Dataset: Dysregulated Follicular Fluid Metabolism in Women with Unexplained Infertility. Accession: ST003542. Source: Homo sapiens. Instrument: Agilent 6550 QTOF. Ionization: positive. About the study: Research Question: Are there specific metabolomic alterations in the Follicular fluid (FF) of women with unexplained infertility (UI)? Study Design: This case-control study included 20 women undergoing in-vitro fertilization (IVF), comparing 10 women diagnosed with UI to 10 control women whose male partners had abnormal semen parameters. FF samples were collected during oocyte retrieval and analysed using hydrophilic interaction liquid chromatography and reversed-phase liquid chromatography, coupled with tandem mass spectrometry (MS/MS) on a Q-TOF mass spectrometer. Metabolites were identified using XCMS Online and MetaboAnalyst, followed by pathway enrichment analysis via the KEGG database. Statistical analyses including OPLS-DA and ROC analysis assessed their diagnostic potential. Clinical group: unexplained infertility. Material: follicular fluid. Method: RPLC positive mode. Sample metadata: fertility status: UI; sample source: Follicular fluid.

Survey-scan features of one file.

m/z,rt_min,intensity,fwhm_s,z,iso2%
210.0730,2.25,4.9e2,28,-,-
229.0621,2.25,4.5e2,69,-,-
194.0784,2.31,7.2e3,30,-,-
143.0793,2.31,4.7e3,26,-,-
168.0625,2.31,4.0e3,43,-,-
146.0786,2.31,3.4e3,35,-,-
191.9965,2.31,3.2e3,64,-,-
189.1567,2.31,3.2e3,34,-,-
136.5633,2.31,3.0e3,191,-,-
184.1294,2.31,2.6e3,71,-,-
133.1312,2.31,2.3e3,30,-,-
196.0942,2.31,2.3e3,43,-,-
163.0488,2.31,1.9e3,90,-,-
127.0835,2.31,1.9e3,79,-,-
152.0521,2.31,1.6e3,47,-,-
155.0679,2.31,1.6e3,42,-,-
126.0993,2.31,1.4e3,64,-,-
251.1643,2.31,1.4e3,17,-,-
126.0543,2.31,1.2e3,61,-,-
110.5397,2.31,1.1e3,156,-,-
144.0627,2.31,1.0e3,77,-,-
223.0492,2.31,1.0e3,96,-,-
224.1258,2.31,9.9e2,67,-,-
149.1271,2.31,9.4e2,43,-,-
159.1495,2.31,9.0e2,21,-,-
252.1393,2.31,8.9e2,42,-,-
243.1126,2.31,8.8e2,39,-,-
100.0512,2.31,8.2e2,77,-,-
199.0909,2.31,8.1e2,47,-,-
228.1225,2.31,7.4e2,47,-,-
338.2125,2.31,7.2e2,17,-,-
251.1244,2.31,7.1e2,50,-,-
352.2275,2.31,6.9e2,30,-,-
254.0948,2.31,6.7e2,46,-,-
176.0696,2.31,6.5e2,44,-,-
251.0878,2.31,6.4e2,57,-,-
240.0245,2.31,6.3e2,114,-,-
265.0599,2.31,4.3e2,47,-,-
330.1853,2.31,4.3e2,22,-,-
315.2271,2.40,4.4e3,200,1,-
164.0775,2.40,3.0e3,39,-,-
101.0941,2.40,2.8e3,129,-,-
195.0846,2.40,2.7e3,35,-,-
190.0827,2.40,1.9e3,46,-,-
150.0881,2.40,1.9e3,35,-,-
205.0387,2.40,1.8e3,39,-,-
213.1182,2.40,1.3e3,49,-,-
181.1195,2.40,1.1e3,47,-,-
179.0356,2.40,1.0e3,34,-,-
197.0517,2.40,9.6e2,43,-,-
271.2340,2.40,9.4e2,68,-,-
287.2394,2.40,8.7e2,26,-,-
133.0292,2.40,7.2e2,35,-,-
225.0633,2.40,5.9e2,40,-,-
274.1613,2.40,5.7e2,46,-,-
240.0751,2.46,1.3e4,43,1,33
187.0910,2.46,7.6e3,66,-,-
145.0472,2.46,6.3e3,39,-,-
108.0427,2.46,6.3e3,39,-,-
218.1714,2.46,5.1e3,53,1,-
200.1249,2.46,3.0e3,57,-,-
125.0144,2.46,2.8e3,39,-,-
241.1138,2.46,2.6e3,49,-,-
108.0660,2.46,2.4e3,167,-,-
195.0554,2.46,2.4e3,43,-,-
133.0823,2.46,1.8e3,57,-,-
147.0493,2.46,1.3e3,18,-,-
438.1634,2.46,1.2e3,68,-,-
175.1104,2.46,1.1e3,34,-,-
207.1075,2.46,1.1e3,54,-,-
305.1459,2.46,9.5e2,54,-,-
233.1483,2.46,8.0e2,63,-,-
244.1118,2.46,7.4e2,66,-,-
235.0919,2.46,7.0e2,55,-,-
215.0554,2.46,6.7e2,88,-,-
227.0782,2.46,6.4e2,79,-,-
304.1707,2.46,6.4e2,26,-,-
214.1410,2.46,6.2e2,60,-,-
265.1060,2.46,6.2e2,26,-,-
285.1272,2.46,5.9e2,41,-,-
294.1865,2.46,5.4e2,26,-,-
107.5425,2.54,5.2e3,260,-,-
167.1036,2.54,2.7e3,69,-,-
177.0379,2.54,2.4e3,47,-,-
222.0665,2.54,1.5e3,43,-,-
145.0733,2.54,1.3e3,30,-,-
133.0624,2.54,1.2e3,69,-,-
316.1807,2.54,1.1e3,39,-,-
144.1346,2.54,1.0e3,57,-,-
100.0368,2.54,1.0e3,83,-,-
333.2704,2.54,7.7e2,47,-,-
224.0645,2.54,7.2e2,55,-,-
140.1063,2.54,7.2e2,49,-,-
260.1460,2.54,7.1e2,76,-,-
276.1753,2.54,6.7e2,35,-,-
173.0913,2.54,6.5e2,30,-,-
267.1562,2.54,6.1e2,35,-,-
190.0297,2.61,2.1e3,60,-,-
255.0438,2.61,2.0e3,197,-,-
179.1103,2.61,1.8e3,48,-,-
